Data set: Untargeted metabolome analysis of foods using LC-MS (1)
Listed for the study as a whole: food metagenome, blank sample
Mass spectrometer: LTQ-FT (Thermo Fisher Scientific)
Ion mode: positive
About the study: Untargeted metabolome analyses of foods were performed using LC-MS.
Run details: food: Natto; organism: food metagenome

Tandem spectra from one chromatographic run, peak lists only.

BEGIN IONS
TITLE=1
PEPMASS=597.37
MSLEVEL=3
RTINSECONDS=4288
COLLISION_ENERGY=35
181.0522 10
215.2017 9
239.4295 10
245.2533 24
249.3074 13
283.5406 15
285.3929 8
287.2621 9
325.4764 9
351.1722 22
393.3063 11
403.4067 49
419.2267 12
421.4318 71
423.4289 10
437.4017 24
439.0818 13
439.8543 19
443.5745 9
543.5630 16
561.3582 22
579.4672 100
END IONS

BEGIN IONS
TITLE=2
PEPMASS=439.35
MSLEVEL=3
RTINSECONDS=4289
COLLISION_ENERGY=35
201.0397 11
205.2321 4
219.1491 10
227.0635 10
228.9247 5
231.1658 8
237.3917 7
245.0719 4
256.9528 7
261.0244 8
273.0667 9
285.1467 16
293.1106 6
299.4047 8
361.5614 4
381.3724 6
397.5289 6
409.5369 10
421.3862 100
END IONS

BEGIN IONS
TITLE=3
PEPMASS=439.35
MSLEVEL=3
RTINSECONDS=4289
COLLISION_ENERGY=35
147.1708 12
199.2909 7
202.9337 6
205.0964 4
231.2119 6
235.1783 5
241.4406 5
257.1688 11
259.1735 4
261.3362 8
273.2224 18
299.5009 9
307.2789 10
333.6625 5
339.2629 10
377.6625 11
381.7197 20
403.5825 16
421.3590 100
END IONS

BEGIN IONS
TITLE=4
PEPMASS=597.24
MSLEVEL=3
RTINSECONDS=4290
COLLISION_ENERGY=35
201.0560 57
419.2262 8
421.3468 14
439.6080 46
551.3130 61
579.5443 100
END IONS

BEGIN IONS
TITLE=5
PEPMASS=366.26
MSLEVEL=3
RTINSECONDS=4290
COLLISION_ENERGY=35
243.0866 5
261.1974 11
296.1393 4
320.3122 9
338.5235 4
348.3219 100
END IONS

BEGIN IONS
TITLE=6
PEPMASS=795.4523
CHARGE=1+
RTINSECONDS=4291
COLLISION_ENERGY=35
421.4390 29
439.3629 53
579.5186 8
597.4228 100
615.0526 15
END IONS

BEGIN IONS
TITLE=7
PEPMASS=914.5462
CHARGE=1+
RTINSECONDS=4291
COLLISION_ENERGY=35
499.1308 37
562.1867 7
593.2546 22
671.3383 19
679.5727 23
680.8132 11
699.6867 11
746.9312 18
775.4797 12
780.1882 32
783.5364 12
815.4929 11
824.4764 8
856.0881 30
871.2667 100
877.6537 25
881.2617 70
887.8341 8
894.7530 8
896.1879 42
899.9610 7
901.0558 20
END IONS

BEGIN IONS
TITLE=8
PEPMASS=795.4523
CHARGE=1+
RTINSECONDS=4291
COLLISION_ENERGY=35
381.1425 4
421.3350 30
422.3624 9
439.3302 81
440.4954 12
579.5367 8
597.3524 100
598.4878 29
615.0668 15
615.9442 5
777.5072 5
END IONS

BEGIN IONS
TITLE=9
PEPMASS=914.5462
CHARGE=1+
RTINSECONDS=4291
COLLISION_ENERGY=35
342.1905 25
640.6381 26
700.3785 60
740.2739 31
749.4120 68
768.5490 30
772.7921 27
782.8229 76
809.1879 30
821.2007 30
841.8808 25
844.3965 25
848.8542 29
849.5264 53
852.9109 76
854.8240 41
858.7563 51
871.6658 100
895.2681 68
897.4874 40
898.1503 86
899.1802 58
END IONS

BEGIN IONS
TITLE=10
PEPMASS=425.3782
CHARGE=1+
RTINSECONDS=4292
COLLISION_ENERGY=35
177.1640 6
189.2421 8
191.1691 10
201.2147 6
203.1460 10
205.1303 8
215.2000 9
217.1355 16
219.2773 6
229.2741 10
231.2379 10
235.2823 5
247.2470 9
261.2955 8
273.1987 7
283.3026 7
287.2654 10
301.2650 9
313.2276 6
341.3698 6
355.2948 7
407.4077 100
END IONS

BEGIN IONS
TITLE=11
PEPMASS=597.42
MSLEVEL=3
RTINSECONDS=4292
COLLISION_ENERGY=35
188.9633 7
243.2768 7
245.1128 13
255.2500 6
273.1006 10
283.3023 6
297.3977 6
299.3987 12
365.1559 21
397.5364 13
403.4216 22
405.2346 17
419.4109 10
421.3920 100
423.7124 6
431.4527 21
439.5292 26
445.2697 11
504.3439 9
543.2376 16
561.6153 7
579.4073 93
END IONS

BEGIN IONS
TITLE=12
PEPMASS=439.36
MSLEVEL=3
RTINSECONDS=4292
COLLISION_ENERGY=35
163.4350 7
187.2241 8
205.1261 16
219.8222 6
227.0507 5
245.1020 31
255.3672 5
271.3675 23
273.0166 14
283.6309 4
301.4139 4
363.5181 10
381.3038 16
403.5053 6
409.5166 13
421.4165 100
END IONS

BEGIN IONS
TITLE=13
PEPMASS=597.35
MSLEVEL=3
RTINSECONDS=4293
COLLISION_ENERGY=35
199.2300 5
202.6099 4
245.3139 4
257.3752 10
259.1420 6
311.2974 8
323.0003 6
351.4099 5
363.4657 5
365.3948 10
381.3620 5
420.9037 26
421.5046 75
431.3709 12
437.5101 6
459.4928 6
539.0333 4
549.3233 6
561.4608 7
579.5046 100
END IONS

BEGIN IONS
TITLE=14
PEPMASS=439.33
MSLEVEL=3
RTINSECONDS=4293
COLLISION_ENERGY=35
139.1187 24
149.1203 4
178.8703 8
197.1777 12
215.0760 5
217.4616 14
233.4619 12
243.1382 26
244.9223 29
259.3593 20
261.3068 15
287.4774 13
297.1495 6
299.2761 27
329.1991 5
361.1954 6
403.5579 26
408.5856 8
409.5011 5
421.5277 100
END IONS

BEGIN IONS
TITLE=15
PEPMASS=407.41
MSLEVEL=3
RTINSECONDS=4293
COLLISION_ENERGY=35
128.1287 28
135.1432 31
185.0906 17
189.2149 32
201.2112 100
203.0931 25
213.3225 21
215.1572 26
217.1763 33
227.1596 50
243.2122 26
255.2762 19
257.2603 31
269.1730 92
271.1997 19
283.3052 22
297.4977 18
325.4483 41
337.4474 60
351.4078 22
365.6324 28
379.2244 25
END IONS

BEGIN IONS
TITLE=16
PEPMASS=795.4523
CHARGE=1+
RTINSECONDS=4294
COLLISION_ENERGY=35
403.4413 4
421.3322 20
422.3476 12
439.3205 67
440.4001 30
579.3638 5
580.3546 6
597.3350 100
598.3555 46
614.9922 18
616.1435 6
END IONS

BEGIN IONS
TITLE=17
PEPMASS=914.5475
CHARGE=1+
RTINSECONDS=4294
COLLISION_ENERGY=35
538.9281 10
592.8272 46
624.8622 16
653.2900 14
673.4556 13
726.6014 23
733.3958 18
750.6685 16
753.2023 19
768.8085 42
776.3765 56
780.1133 11
781.4543 12
783.2099 25
790.0468 100
792.4599 14
822.9019 16
843.8218 40
868.6967 32
896.4354 29
897.2142 12
898.1591 42
END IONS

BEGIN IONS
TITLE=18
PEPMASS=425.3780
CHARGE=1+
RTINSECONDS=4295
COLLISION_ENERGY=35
149.0278 7
177.0786 6
191.1640 8
201.1452 7
203.1593 6
215.0398 8
217.1851 18
218.9607 6
231.2322 7
233.1472 7
235.2569 7
245.2250 14
246.9735 9
269.2365 6
275.2151 8
287.3262 8
301.3247 6
315.2046 12
327.0736 8
329.3878 5
407.3689 100
416.4268 5
END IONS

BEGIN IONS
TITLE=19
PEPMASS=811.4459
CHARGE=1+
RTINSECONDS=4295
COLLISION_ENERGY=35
351.2002 5
409.3907 9
425.3467 9
437.3671 60
455.2794 100
566.3701 5
583.4807 4
590.4398 5
595.4748 14
613.3747 64
630.7709 26
649.0153 4
661.4172 5
666.9387 5
711.5442 5
712.5826 4
724.7005 8
736.0307 7
754.8578 11
774.4879 8
792.4213 7
793.6060 5
END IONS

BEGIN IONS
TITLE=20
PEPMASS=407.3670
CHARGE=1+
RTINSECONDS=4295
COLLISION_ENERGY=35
132.8761 22
175.1182 34
177.0599 36
189.1891 48
191.2353 39
201.0867 59
203.1921 61
215.1834 24
217.1306 77
227.2624 45
229.1739 64
257.2099 56
269.2444 94
271.0404 36
275.8521 24
283.2092 100
297.3268 62
309.3720 45
325.2006 28
364.3266 23
365.3855 24
389.1738 69
END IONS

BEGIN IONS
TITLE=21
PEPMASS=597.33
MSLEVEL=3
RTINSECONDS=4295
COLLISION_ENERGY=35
183.5360 10
225.0802 36
241.4306 37
271.1084 23
273.4181 21
282.9791 28
297.2563 20
299.2264 15
311.4351 16
362.1849 9
365.2405 34
379.4944 14
391.5639 11
419.5582 11
421.0604 84
421.7238 44
431.4080 51
439.5941 75
515.5440 11
561.5621 20
569.8241 15
579.5061 100
END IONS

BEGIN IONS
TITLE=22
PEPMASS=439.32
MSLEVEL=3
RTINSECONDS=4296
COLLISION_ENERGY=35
159.3491 9
175.6980 17
189.1581 5
193.0795 9
197.3504 8
201.1613 7
203.1046 16
205.1654 11
215.1726 7
269.4405 6
285.4353 9
299.3314 17
311.4362 9
381.3343 10
391.3334 7
403.6615 9
409.3754 9
421.3754 100
END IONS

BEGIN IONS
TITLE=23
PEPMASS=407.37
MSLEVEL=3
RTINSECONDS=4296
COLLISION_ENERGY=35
132.9987 34
149.0275 39
185.5432 38
212.8886 45
215.2990 39
217.3166 42
229.3678 55
231.3406 46
243.2913 56
255.4297 72
257.1562 62
269.3181 100
271.1609 49
283.2678 96
297.3005 66
299.6146 36
309.4866 37
323.3994 49
351.3444 69
363.3133 35
365.3747 70
379.3199 60
END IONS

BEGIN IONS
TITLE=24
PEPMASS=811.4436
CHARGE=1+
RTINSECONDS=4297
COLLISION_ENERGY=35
409.4243 21
419.3683 7
437.3834 84
455.3497 80
567.6381 19
577.6192 11
587.0113 8
595.4667 19
613.2631 100
626.8165 11
631.2737 29
654.3957 7
655.3691 10
679.5673 23
680.8408 8
723.3791 15
724.0421 11
758.0952 11
767.9036 17
774.3740 6
792.6505 24
793.4920 7
END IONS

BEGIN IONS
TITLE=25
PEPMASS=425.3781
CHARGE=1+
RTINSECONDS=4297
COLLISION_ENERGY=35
175.0416 4
191.0610 7
203.1369 7
217.1297 19
219.2199 9
229.2398 8
231.2121 9
235.1474 5
247.2458 6
287.3436 10
301.2274 7
341.1638 4
353.4141 8
355.3693 6
369.3205 4
383.1296 5
407.3631 100
END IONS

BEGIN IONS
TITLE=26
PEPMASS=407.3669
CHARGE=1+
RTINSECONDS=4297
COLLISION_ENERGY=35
175.1134 23
187.1284 20
191.0371 32
201.1497 42
203.1731 76
215.1047 30
217.1461 98
226.8802 21
229.2538 33
231.2680 40
241.2209 20
243.1665 96
255.2639 100
257.3185 55
269.2603 73
271.1964 50
283.2501 61
297.3487 46
337.2823 27
351.3929 36
365.4444 23
389.4743 57
END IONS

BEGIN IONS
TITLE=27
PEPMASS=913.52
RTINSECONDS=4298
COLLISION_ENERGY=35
464.3766 44
499.2718 29
591.5966 29
620.3439 60
635.6558 63
667.3865 32
688.0163 31
738.3146 29
772.0156 40
785.4218 32
834.4521 32
852.6092 53
854.2745 46
854.8815 85
864.0451 39
865.3222 57
887.0795 66
888.6479 31
892.6254 53
894.7164 100
895.3702 68
896.1749 31
END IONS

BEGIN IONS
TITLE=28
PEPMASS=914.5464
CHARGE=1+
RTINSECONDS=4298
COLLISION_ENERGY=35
343.4082 54
551.6936 52
557.6700 22
589.0742 93
620.2355 44
632.1476 76
654.5914 82
666.7460 25
668.4667 65
751.7711 34
785.5071 26
790.4745 44
799.3592 22
800.5646 39
802.0335 50
827.5303 29
835.7078 54
868.5224 66
873.0788 35
876.8434 100
882.6734 25
898.1396 48
END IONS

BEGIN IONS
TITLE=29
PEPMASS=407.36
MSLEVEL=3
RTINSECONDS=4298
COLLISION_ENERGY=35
173.0140 24
175.2298 30
201.2761 33
203.2095 38
205.0000 30
215.2415 35
217.1462 36
241.1944 25
243.2656 61
255.2412 45
257.2025 28
269.2145 100
282.8171 20
283.4257 35
294.0339 23
295.4649 31
297.2651 56
310.9927 28
323.3296 22
337.4210 28
351.3883 21
379.3068 27
END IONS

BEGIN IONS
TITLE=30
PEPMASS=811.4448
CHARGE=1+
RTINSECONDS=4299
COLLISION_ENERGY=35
315.2897 5
397.4638 5
409.1912 13
425.3042 5
437.4130 93
455.3633 100
472.2357 5
508.2233 6
548.3250 5
567.1454 15
595.3045 23
613.3359 86
631.1070 16
648.9438 9
688.4693 7
749.7558 5
752.2240 8
764.7334 10
767.4457 4
772.9634 4
792.6429 10
793.5513 18
END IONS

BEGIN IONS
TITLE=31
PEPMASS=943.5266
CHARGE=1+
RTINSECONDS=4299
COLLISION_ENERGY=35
601.3832 34
707.8797 69
718.4279 44
729.7411 48
738.0340 38
743.9427 44
748.8365 41
780.2652 41
798.2563 82
803.2775 36
808.6070 58
826.3521 33
847.6316 38
853.6352 35
877.4266 49
889.1640 39
899.8801 93
905.0527 56
926.1915 100
927.0418 68
927.7163 47
935.1707 50
END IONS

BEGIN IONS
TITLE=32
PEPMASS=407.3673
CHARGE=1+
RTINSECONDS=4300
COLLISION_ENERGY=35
175.0724 18
177.1298 22
189.0668 31
191.2260 40
201.1458 33
203.1438 38
213.1628 18
215.1371 39
217.1619 53
227.2464 24
229.1763 51
231.2465 21
241.2918 21
243.0757 45
245.1100 22
255.2474 58
257.3016 41
269.2174 100
283.2816 45
285.2492 19
297.2181 41
389.3275 59
END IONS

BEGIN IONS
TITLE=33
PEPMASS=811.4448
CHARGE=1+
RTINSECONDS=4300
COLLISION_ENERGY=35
437.4268 51
438.4151 48
455.3821 100
456.2827 47
567.6291 13
579.4188 9
595.2676 16
601.4587 10
613.2708 47
614.4217 45
630.9927 20
632.0532 21
639.1179 8
649.0336 11
654.4601 12
751.5089 15
768.4477 9
777.2983 11
778.4775 10
788.2122 25
793.7621 19
794.7094 25
END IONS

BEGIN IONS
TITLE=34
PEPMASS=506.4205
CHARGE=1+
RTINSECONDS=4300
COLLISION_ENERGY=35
488.4500 100
END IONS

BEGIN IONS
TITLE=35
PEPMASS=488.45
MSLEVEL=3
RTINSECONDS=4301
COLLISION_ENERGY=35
161.0786 6
175.0401 8
189.1255 6
199.0930 16
203.0794 6
253.3261 20
255.2965 86
272.2146 28
283.2696 44
285.2074 36
295.3810 27
300.2733 48
302.3043 51
309.1425 20
313.2815 16
323.3248 8
330.3215 93
393.4275 57
410.4547 66
411.4032 16
428.3958 100
470.3377 8
END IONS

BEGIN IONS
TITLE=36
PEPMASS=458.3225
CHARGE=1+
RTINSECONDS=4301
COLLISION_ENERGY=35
301.2800 25
327.2956 64
412.3429 41
440.2707 100
END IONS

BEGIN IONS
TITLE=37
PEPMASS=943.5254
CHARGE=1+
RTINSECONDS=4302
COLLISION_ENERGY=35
598.7759 40
671.4186 40
674.8600 26
698.0485 33
703.8270 51
758.5414 46
784.9828 31
822.5267 44
831.0701 43
854.3893 35
878.9940 32
884.4243 84
886.0095 25
894.1618 39
900.4261 30
901.9570 45
903.5279 49
905.1298 37
908.7004 27
914.1609 100
924.1036 78
926.6330 49
END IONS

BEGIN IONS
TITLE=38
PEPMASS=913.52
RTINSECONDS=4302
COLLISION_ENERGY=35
495.8681 32
545.8257 48
563.6061 36
604.2936 38
635.5926 29
668.7303 30
745.6208 41
754.4455 31
758.7773 28
766.5929 34
774.0020 81
781.1131 43
782.1891 51
786.4879 45
799.2060 100
832.5225 32
847.1141 52
851.9612 43
856.4024 83
860.4349 53
863.9764 38
878.1573 30
END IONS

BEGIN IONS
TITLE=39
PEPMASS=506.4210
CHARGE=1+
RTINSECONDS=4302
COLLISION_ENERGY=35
488.4478 100
END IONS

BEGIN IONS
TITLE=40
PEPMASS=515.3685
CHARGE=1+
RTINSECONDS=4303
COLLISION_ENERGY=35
348.3008 33
366.2692 21
384.2382 100
461.3149 4
479.4371 9
497.5172 19
END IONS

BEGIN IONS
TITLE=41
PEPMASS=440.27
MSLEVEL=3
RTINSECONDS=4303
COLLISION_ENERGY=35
282.2409 13
300.2278 77
327.4058 4
394.3845 32
412.3018 100
422.1222 7
END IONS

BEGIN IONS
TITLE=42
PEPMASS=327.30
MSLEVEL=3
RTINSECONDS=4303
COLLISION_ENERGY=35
97.9807 18
143.0912 8
187.1213 100
237.1779 14
255.2149 73
END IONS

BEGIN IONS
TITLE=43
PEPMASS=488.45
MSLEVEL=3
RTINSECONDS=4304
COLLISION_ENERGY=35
185.1333 6
187.0819 8
227.2350 14
253.3320 7
255.2690 56
257.3260 9
272.2983 17
283.3827 30
285.3709 32
295.2871 17
300.3497 43
302.3708 53
309.4658 12
313.3661 9
326.3170 7
330.3038 62
381.3777 6
393.4773 50
410.4019 53
411.5079 8
428.5107 100
470.3821 7
END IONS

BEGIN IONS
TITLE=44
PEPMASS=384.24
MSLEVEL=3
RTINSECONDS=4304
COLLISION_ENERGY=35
348.2527 87
366.3669 100
END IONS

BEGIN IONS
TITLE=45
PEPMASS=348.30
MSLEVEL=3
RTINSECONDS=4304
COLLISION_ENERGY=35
135.1814 14
149.0789 11
161.1937 9
163.1388 5
173.0656 9
175.2201 6
176.9995 10
189.1539 6
232.9774 14
233.7042 6
239.3502 5
243.1726 94
259.3159 14
260.6424 26
261.2963 67
285.3981 17
302.3590 74
303.1132 4
313.2019 51
320.2567 39
330.3882 100
331.3148 6
END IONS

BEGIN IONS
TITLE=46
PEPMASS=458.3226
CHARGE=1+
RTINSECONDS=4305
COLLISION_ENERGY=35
301.2374 28
327.2469 68
412.3579 39
440.3166 100
END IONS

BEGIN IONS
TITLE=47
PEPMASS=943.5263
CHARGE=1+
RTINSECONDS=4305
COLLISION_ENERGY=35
342.0596 22
362.2783 19
458.9371 17
478.6704 20
494.5321 19
599.5203 27
657.5228 17
716.0435 31
727.3982 35
732.4014 25
781.4878 30
796.7944 100
855.4491 45
856.6745 18
860.6502 23
869.2510 25
902.5366 28
905.6553 18
911.7790 17
915.5531 93
925.2598 69
932.7383 43
END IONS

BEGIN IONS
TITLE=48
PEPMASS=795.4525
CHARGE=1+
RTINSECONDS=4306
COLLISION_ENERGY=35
364.9741 8
391.4534 6
404.4763 10
421.2211 11
423.4048 23
439.3207 39
440.2692 45
441.4647 41
580.4761 20
581.4361 24
596.8101 7
597.7757 24
598.4829 72
599.3221 100
616.0214 9
616.8837 16
635.3326 8
665.3485 12
679.4948 7
722.5235 7
771.1601 18
779.3612 17
END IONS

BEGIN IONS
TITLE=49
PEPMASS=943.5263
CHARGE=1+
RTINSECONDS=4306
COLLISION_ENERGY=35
599.2658 30
658.2304 34
766.0452 17
779.4318 17
781.6019 22
782.3823 22
798.5508 23
799.5718 29
803.2404 66
813.4899 84
849.5842 23
853.2391 28
864.7992 24
868.0655 43
877.7340 53
892.3992 20
897.5052 26
900.5077 43
903.7383 58
907.4147 100
918.0074 46
926.7415 70
END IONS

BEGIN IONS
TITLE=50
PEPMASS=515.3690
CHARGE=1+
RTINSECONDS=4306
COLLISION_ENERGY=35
348.2565 42
366.4181 21
384.2585 100
461.3187 7
479.4021 11
497.3790 20
END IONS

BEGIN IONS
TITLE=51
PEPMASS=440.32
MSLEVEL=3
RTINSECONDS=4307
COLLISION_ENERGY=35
254.3399 7
282.1885 6
300.2839 65
394.2990 32
412.3273 100
END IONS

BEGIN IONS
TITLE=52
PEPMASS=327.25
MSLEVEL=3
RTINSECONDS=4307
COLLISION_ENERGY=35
98.0421 18
143.1593 4
187.1374 100
237.2995 10
238.2295 5
255.2189 83
END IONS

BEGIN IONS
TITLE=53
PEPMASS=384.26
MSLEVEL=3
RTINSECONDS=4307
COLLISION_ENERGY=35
348.3593 60
366.3919 100
END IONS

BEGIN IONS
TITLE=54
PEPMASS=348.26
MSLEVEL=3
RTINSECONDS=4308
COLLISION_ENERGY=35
147.1823 6
149.2017 14
163.0883 13
167.0677 5
173.1765 10
174.7066 8
187.1351 6
212.1143 7
215.1780 6
217.2757 16
243.3489 61
244.2623 6
259.0952 5
261.2496 100
266.1905 8
277.0836 4
278.3633 5
302.4128 29
312.2894 7
313.3754 26
320.4216 8
330.3326 66
END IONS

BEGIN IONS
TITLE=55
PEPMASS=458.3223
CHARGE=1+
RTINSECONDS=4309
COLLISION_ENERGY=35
301.2294 27
327.2572 66
412.2878 41
440.3128 100
END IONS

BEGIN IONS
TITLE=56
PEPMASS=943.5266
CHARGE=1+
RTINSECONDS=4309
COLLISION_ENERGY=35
347.2910 22
502.6046 25
523.6808 28
543.4460 25
652.3110 22
657.1793 45
657.9155 26
682.5607 21
749.5930 27
770.9894 26
781.4911 50
785.0460 29
811.4678 23
825.7830 22
868.5796 20
886.5222 29
892.1945 45
899.5139 61
915.4933 45
916.4860 33
925.2203 100
927.4321 26
END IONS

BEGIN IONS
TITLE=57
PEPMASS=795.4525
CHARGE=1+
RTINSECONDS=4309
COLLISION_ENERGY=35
351.1910 6
403.4366 5
422.3475 34
423.2554 52
441.3322 46
453.9892 5
488.2797 4
495.8734 8
560.5001 6
565.6867 20
579.4536 7
581.3339 11
597.5302 6
599.1631 100
599.8481 16
633.1210 8
635.2897 5
732.0093 10
753.3339 10
754.6451 7
761.6153 6
778.6111 8
END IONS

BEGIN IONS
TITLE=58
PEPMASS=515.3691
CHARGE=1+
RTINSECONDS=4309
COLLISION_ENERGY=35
348.2335 45
366.2122 23
384.2266 100
461.3859 4
479.3493 10
497.3571 25
END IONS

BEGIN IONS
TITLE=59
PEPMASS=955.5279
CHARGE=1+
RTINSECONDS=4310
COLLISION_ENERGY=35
629.6407 43
676.5101 17
678.7088 19
713.2505 21
724.3572 20
777.8713 21
803.0576 26
805.0783 25
809.8211 18
820.8171 21
823.2421 44
837.2071 41
870.3412 28
880.3353 62
892.2968 26
896.2278 21
897.6480 37
906.6548 19
910.2791 18
925.5157 16
932.5770 39
937.4133 100
END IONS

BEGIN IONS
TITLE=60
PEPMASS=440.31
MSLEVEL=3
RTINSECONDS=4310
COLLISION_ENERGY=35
282.1894 11
300.2001 67
327.3414 6
394.3728 28
412.2827 100
422.2295 8
END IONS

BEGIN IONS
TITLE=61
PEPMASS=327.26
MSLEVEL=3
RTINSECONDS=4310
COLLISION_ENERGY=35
98.0298 27
142.9995 6
187.1271 100
237.2637 7
255.2682 80
END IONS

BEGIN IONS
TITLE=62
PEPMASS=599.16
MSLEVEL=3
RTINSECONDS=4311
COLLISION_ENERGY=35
201.0773 6
217.1288 9
271.3886 30
285.4174 8
291.3727 8
404.6858 9
441.1078 32
445.9109 10
581.4001 100
END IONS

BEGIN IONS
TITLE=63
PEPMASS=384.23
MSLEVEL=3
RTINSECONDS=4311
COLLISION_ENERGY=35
348.2239 86
366.3087 100
END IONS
